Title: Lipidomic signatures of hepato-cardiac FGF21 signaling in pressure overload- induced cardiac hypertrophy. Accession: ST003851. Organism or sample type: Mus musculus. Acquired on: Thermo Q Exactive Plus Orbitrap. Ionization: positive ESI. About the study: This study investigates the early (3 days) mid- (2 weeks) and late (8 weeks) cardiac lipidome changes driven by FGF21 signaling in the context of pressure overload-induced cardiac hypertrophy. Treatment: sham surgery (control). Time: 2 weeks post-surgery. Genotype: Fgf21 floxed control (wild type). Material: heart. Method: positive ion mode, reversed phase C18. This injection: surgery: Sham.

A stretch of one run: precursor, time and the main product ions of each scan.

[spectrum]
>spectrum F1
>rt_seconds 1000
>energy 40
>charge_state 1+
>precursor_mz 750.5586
              m/z    Intensität (%)
          88.1126               100

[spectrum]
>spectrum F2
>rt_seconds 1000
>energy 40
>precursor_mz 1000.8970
              m/z    Intensität (%)
          88.1126               100

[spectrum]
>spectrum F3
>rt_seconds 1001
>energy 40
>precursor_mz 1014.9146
              m/z    Intensität (%)
         102.1280               100
          88.1126                 5
          85.1017                20
          74.0971                 4

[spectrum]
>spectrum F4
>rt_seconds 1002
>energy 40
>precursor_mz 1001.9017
              m/z    Intensität (%)
          89.1158                 8
          88.1125               100

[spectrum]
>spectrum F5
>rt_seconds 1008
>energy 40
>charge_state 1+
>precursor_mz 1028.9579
              m/z    Intensität (%)
         102.1280               100
          88.1126                11
          85.1017                19

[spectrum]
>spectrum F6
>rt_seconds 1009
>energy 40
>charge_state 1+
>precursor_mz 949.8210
              m/z    Intensität (%)
         949.8131               100
         804.1843                 6
         667.5571                 5
         637.9933                 5
         621.6154                 6
         135.1165                 5
         102.1281                12
          95.0858                 9
          88.1125                 9
          83.0857                 5
          81.0703                13
          79.0547                 7
          69.0705                 7
          67.0549                 6

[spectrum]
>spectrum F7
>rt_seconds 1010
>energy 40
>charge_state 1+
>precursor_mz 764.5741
              m/z    Intensität (%)
         102.1280               100
          60.0816                 9

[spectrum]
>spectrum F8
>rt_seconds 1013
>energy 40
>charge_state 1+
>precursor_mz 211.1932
              m/z    Intensität (%)
          88.1126               100

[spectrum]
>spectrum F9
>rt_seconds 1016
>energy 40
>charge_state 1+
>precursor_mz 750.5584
              m/z    Intensität (%)
          88.1126               100

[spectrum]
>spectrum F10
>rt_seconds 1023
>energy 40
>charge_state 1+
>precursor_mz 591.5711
              m/z    Intensität (%)
         508.4000                36
         448.0722                35
         411.9892                39
         230.0998                36
          89.0602                61
          88.1124                96
          71.8997                31
          71.0861                87
          69.0702                36
          59.0612                94
          57.0707               100

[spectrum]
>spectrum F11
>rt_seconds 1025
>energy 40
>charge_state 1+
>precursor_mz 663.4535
              m/z    Intensität (%)
         663.4510                14
         607.3914                50
         551.3273                69
         495.2650                59
         439.2019                74
         383.1397                74
         327.0773               100
         251.0462                13
         233.0359                 6
         147.1168                 8
          91.0547                 4
          88.1125                10
          59.0613                 6
          57.0708                47

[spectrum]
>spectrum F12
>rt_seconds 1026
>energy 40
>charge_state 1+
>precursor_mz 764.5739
              m/z    Intensität (%)
         102.1281               100
          60.0816                 9

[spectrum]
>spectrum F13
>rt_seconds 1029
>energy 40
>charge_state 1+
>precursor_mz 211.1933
              m/z    Intensität (%)
          88.1126               100

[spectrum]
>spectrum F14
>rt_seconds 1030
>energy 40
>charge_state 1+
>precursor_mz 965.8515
              m/z    Intensität (%)
         965.8462               100
         770.1592                 4
         697.2609                 3
         333.9308                 4
         211.7647                 4
         201.0610                 3
          95.0860                 4
          88.1124                 5
          85.1013                 3
          81.0703                 8
          74.0971                 7
          67.9347                 3

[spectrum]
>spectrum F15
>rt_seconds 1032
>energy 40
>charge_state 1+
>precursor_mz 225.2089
              m/z    Intensität (%)
         102.1281               100
          88.1126                19
          60.0816                 6

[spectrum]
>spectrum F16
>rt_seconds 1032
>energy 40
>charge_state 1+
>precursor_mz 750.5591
              m/z    Intensität (%)
          88.1126               100

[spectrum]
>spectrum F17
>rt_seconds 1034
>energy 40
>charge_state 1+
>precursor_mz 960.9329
              m/z    Intensität (%)
         661.6079               100
         633.5857                58
         631.5579                39
         372.9879                38
         109.1018                56
         102.1282                87
          95.0860                52
          88.1126                88
          81.0703                39
          69.0707                56
          67.0549                47

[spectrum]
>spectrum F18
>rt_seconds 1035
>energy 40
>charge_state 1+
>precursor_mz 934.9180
              m/z    Intensität (%)
         710.7267                44
         492.5698                32
         291.3432                37
         174.9094                32
         102.1282               100
          95.0858                43
          88.1124                59
          85.1019                47

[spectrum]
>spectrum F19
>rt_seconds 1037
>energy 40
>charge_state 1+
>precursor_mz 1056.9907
              m/z    Intensität (%)
         850.0803                48
         668.5900                55
         527.7130                43
         243.0437                47
         184.0725                91
         102.1278               100
          88.1121                45
          74.0971                63

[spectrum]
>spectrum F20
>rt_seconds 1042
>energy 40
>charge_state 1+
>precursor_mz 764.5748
              m/z    Intensität (%)
         102.1281               100
          60.0816                 9

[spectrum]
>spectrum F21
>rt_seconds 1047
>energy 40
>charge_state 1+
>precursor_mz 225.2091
              m/z    Intensität (%)
         102.1280               100
          88.1126                22
          60.0817                 7

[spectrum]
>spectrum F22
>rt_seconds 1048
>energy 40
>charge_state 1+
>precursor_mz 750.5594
              m/z    Intensität (%)
          88.1126               100

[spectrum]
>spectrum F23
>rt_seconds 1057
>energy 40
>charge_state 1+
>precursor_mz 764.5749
              m/z    Intensität (%)
         102.1281               100
          60.0816                 8

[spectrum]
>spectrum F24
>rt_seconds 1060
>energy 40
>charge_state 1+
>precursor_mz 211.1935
              m/z    Intensität (%)
          88.1125               100

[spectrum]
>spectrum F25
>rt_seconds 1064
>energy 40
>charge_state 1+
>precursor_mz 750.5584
              m/z    Intensität (%)
          88.1125               100

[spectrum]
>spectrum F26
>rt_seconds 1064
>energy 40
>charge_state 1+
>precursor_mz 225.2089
              m/z    Intensität (%)
         102.1280               100
          88.1126                21
          60.0817                 7

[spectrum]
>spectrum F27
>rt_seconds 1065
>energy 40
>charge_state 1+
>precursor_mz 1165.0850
              m/z    Intensität (%)
         715.3118                87
         680.8133                96
         373.1723                85
         201.0681                83
         169.9768               100
          90.8698                89

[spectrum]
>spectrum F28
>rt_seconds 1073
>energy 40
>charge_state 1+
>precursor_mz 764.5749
              m/z    Intensität (%)
         102.1281               100
          60.0816                 9

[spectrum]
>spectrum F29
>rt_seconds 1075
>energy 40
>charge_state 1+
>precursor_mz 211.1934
              m/z    Intensität (%)
          88.1126               100

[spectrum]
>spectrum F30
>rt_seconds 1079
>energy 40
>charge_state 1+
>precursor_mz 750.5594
              m/z    Intensität (%)
          88.1126               100

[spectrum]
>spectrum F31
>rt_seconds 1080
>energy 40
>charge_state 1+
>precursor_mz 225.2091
              m/z    Intensität (%)
         102.1281               100
          88.1126                23
          60.0816                 7

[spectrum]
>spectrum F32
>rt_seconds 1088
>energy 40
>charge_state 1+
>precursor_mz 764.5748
              m/z    Intensität (%)
         102.1281               100
          60.0816                 9

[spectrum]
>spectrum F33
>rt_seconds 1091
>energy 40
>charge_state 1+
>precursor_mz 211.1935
              m/z    Intensität (%)
          88.1126               100

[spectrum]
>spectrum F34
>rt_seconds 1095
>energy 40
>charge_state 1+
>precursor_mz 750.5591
              m/z    Intensität (%)
          88.1126               100

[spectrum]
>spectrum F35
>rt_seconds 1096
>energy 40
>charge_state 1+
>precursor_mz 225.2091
              m/z    Intensität (%)
         102.1280               100
          88.1125                21
          60.0816                 6

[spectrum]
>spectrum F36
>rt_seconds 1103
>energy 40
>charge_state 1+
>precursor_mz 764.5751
              m/z    Intensität (%)
         102.1281               100
          60.0816                 9

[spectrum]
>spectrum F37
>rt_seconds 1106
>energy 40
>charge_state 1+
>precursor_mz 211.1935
              m/z    Intensität (%)
          88.1126               100

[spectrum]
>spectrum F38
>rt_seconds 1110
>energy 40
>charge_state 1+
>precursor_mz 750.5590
              m/z    Intensität (%)
          88.1126               100

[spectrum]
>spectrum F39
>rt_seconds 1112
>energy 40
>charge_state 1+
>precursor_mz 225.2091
              m/z    Intensität (%)
         102.1281               100
          88.1126                24
          60.0817                 8

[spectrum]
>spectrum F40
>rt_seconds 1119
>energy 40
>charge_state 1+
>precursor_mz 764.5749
              m/z    Intensität (%)
         102.1281               100
          60.0816                 8

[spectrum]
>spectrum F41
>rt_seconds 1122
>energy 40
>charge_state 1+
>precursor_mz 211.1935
              m/z    Intensität (%)
          88.1126               100

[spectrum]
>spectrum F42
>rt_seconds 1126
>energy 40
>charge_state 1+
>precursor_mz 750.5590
              m/z    Intensität (%)
          88.1126               100

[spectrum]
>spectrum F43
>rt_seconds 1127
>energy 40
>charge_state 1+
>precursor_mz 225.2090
              m/z    Intensität (%)
         102.1281               100
          88.1126                23
          60.0816                 7

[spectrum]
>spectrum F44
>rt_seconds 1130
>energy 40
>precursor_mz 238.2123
              m/z    Intensität (%)
         220.1327                 3
         178.1226                 4
          88.1126               100

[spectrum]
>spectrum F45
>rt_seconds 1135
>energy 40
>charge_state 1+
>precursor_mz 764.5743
              m/z    Intensität (%)
         102.1280               100
          60.0816                 9

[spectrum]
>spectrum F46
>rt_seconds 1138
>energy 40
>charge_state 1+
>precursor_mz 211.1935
              m/z    Intensität (%)
          88.1126               100

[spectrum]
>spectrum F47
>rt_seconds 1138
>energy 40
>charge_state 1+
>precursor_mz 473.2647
              m/z    Intensität (%)
         102.1281                 4
          88.1126                20
          59.0613               100

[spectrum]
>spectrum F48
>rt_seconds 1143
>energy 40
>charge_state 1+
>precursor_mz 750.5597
              m/z    Intensität (%)
         436.8287                11
         172.8780                10
         119.9966                 9
          88.1125               100

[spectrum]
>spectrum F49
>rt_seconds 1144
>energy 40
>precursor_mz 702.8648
              m/z    Intensität (%)
         526.6673                 5
         524.4995                 4
         430.9124                 8
         396.9369                 4
         375.4171                 5
         362.9250                34
         294.9390                 6
         253.2455                 4
         226.9512                62
         158.9638                53
          90.9772               100
          90.0533                 3
          56.9933                 3

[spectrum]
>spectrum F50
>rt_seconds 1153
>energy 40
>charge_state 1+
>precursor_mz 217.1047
              m/z    Intensität (%)
         217.1043               100
         177.9791                 4
          90.9773                12
          80.9484                69
          53.8952                 3
